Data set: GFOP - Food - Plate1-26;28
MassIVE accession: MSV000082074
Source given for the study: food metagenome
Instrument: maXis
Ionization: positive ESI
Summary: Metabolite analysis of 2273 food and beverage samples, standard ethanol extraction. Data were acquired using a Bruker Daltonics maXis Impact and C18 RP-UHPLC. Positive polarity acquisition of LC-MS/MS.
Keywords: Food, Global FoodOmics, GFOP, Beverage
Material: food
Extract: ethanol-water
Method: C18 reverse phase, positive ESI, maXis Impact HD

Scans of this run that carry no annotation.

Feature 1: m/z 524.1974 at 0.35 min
183.0854: 13
182.0816: 100
166.0592: 10
165.0555: 90
147.0443: 11
137.0806: 7
136.0767: 73
123.0446: 12

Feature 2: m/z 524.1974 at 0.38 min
183.0847: 10
182.0821: 100
166.0587: 14
165.0555: 93
147.0451: 10
137.0797: 8
136.0765: 78
123.0449: 13
119.0500: 5

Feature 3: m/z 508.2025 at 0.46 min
167.0900: 11
166.0871: 100
149.0603: 6
121.0847: 8
120.0817: 85

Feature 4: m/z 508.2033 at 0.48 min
167.0907: 14
166.0871: 100
149.0614: 6
131.0491: 4
121.0853: 9
120.0816: 92

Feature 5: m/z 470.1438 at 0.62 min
467.1581: 10
435.1028: 6
418.0957: 9
417.0945: 49
399.0830: 9
374.0956: 4
273.0504: 32
255.0407: 12
237.0291: 5
182.0761: 11
181.0727: 100
138.0668: 11

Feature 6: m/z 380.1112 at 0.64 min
274.0514: 4
273.0514: 49
255.0409: 19
237.0298: 10
221.0659: 10
203.1400: 5
203.0547: 49
182.0754: 7
181.0726: 100
138.0672: 12

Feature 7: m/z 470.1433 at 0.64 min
467.1566: 8
435.1031: 5
418.0980: 8
417.0941: 54
399.0841: 8
273.0515: 31
255.0409: 11
237.0285: 5
182.0756: 11
181.0728: 100
138.0674: 8

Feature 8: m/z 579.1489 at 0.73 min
561.1373: 10
435.1085: 16
418.0970: 13
417.0961: 98
399.0825: 33
365.1057: 20
337.1089: 12
279.0383: 9
277.0009: 27
273.0509: 38
255.0378: 16
237.0316: 19
203.0537: 13
181.0729: 100

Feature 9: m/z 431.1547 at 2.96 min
431.1529: 100
373.1452: 5
371.1657: 16
371.1366: 14
369.1512: 44
321.0866: 6
287.1169: 7
145.0511: 7
127.0411: 6
123.0441: 8

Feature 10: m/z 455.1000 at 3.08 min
365.0556: 24
348.0520: 6
347.0439: 31
329.0339: 8
321.0341: 5
273.0794: 6
273.0252: 6
227.0244: 12
215.0274: 5
179.0016: 5
147.0461: 8
140.0431: 13
139.0392: 100
123.0453: 7

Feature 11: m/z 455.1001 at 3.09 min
365.0536: 18
348.0497: 6
347.0450: 20
329.0320: 5
291.0912: 5
273.0726: 5
245.0332: 10
243.0421: 5
227.0233: 9
207.0682: 5
179.0025: 5
140.0451: 8
139.0396: 100
123.0434: 12

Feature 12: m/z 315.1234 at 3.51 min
188.0728: 16
159.0937: 6
150.0652: 6
149.0602: 100
146.0594: 6
144.0799: 5
132.0802: 4
130.0653: 5
105.0354: 33

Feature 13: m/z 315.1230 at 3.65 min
255.1643: 5
150.0644: 16
149.0606: 100
121.0844: 8
120.0817: 78
105.0352: 32
103.0563: 10

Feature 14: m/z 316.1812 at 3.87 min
150.0634: 18
149.0603: 100
105.0347: 36

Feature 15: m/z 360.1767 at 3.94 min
360.1777: 100
358.1701: 32
357.6676: 46
357.1718: 17
349.1810: 33
347.1695: 23
336.1562: 19
331.1717: 28
305.1534: 17
303.1461: 18
251.0792: 15
207.0560: 28
163.0756: 28
105.0353: 25

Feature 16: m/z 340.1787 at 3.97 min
340.1758: 53
338.1698: 29
338.1041: 36
337.6688: 100
252.0783: 34
251.0775: 61
233.0733: 49
207.0543: 31
191.0315: 97
163.0774: 48
144.0807: 29
135.0457: 33
133.0883: 52
105.0332: 81

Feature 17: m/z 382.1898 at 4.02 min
382.1890: 100
380.1845: 9
379.6832: 22
379.1796: 9
375.2086: 13
349.1830: 14
347.1682: 15
331.1750: 14
305.1577: 16
277.1005: 8
207.0552: 9
161.0648: 9
99.0450: 9
89.0608: 9

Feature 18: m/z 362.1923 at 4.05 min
362.1920: 61
359.6781: 25
359.1826: 25
321.1125: 37
277.0974: 29
251.0793: 18
164.0786: 23
163.0779: 100
133.0837: 19
105.0337: 58
89.0622: 21

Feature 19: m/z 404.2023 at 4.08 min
404.2021: 100
402.1953: 6
401.6953: 19
401.1931: 19
393.2105: 11
391.1907: 10
375.2020: 9
349.1847: 9
347.1689: 9
331.1731: 8
305.1566: 7
287.1482: 7
261.1325: 6
111.0456: 7

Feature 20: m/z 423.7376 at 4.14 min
401.2003: 58
393.2109: 75
391.1982: 68
375.2002: 68
349.1848: 100
347.1696: 80
277.0958: 78
261.1309: 66
251.0812: 59
177.1142: 74
133.0859: 66
99.0456: 88
89.0618: 86
87.0450: 59

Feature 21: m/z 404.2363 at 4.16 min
381.6980: 31
381.1975: 65
321.1212: 34
277.0939: 40
262.1259: 32
251.0815: 42
240.1138: 39
233.0666: 36
218.1003: 27
207.0535: 29
196.0859: 39
177.1143: 85
133.0863: 100
89.0614: 52

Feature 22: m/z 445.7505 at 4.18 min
437.2371: 50
435.2245: 61
423.2109: 43
419.2189: 38
393.2112: 43
391.1967: 60
375.1982: 40
349.1832: 52
347.1721: 48
177.1123: 34
144.0797: 42
133.0866: 100
99.0446: 68
89.0611: 93

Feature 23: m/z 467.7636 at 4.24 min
437.2342: 57
435.2221: 36
419.2191: 35
393.2097: 55
391.1938: 52
375.2002: 35
305.1564: 39
261.1319: 35
177.1122: 58
144.0763: 38
133.0859: 86
99.0444: 39
89.0605: 100
87.0459: 36

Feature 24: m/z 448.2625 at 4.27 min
445.2185: 22
425.2283: 18
333.0862: 18
317.0607: 21
259.0389: 14
251.0849: 15
191.0351: 34
177.1143: 39
174.0778: 15
166.0935: 21
144.0780: 38
133.0860: 100
102.0681: 15
89.0608: 31

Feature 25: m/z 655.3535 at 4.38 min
655.3506: 100
653.8448: 4
653.3409: 11
652.8438: 21
652.3429: 36
481.2630: 5
437.2349: 6
393.2069: 5
349.1832: 5
338.1082: 6
337.1058: 4
261.1310: 4
133.0851: 7
89.0608: 5

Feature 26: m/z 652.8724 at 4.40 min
525.2867: 11
481.2568: 8
437.2350: 10
393.2109: 9
349.1841: 8
338.1093: 18
337.1054: 100
305.1568: 11
243.1224: 6
177.1123: 12
137.0605: 7
133.0854: 39
89.0613: 17
87.0459: 8

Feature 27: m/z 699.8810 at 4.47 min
699.8787: 100
697.3715: 19
696.8707: 27
696.3677: 27
525.2849: 9
481.2598: 12
437.2369: 11
393.2119: 9
349.1830: 9
305.1557: 8
261.1322: 8
177.1127: 7
133.0864: 27
89.0610: 17

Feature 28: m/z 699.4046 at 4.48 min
696.8761: 36
696.3669: 63
481.2664: 17
419.2270: 12
393.2095: 16
305.1578: 12
195.1285: 11
177.1138: 38
175.0979: 14
133.0883: 100
131.0698: 11
111.0443: 16
89.0606: 56
87.0464: 16

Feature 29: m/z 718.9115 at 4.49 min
697.3634: 17
569.3022: 13
525.2888: 23
481.2574: 30
437.2321: 23
393.2146: 21
375.2017: 17
349.1837: 28
305.1569: 21
261.1311: 18
243.1217: 16
177.1126: 38
133.0865: 100
89.0609: 42

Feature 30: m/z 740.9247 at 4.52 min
569.3183: 16
525.2912: 22
481.2587: 34
437.2330: 24
393.2140: 19
375.2038: 12
349.1862: 13
305.1592: 19
243.1209: 13
199.0983: 13
177.1135: 42
134.0897: 15
133.0861: 100
89.0615: 44
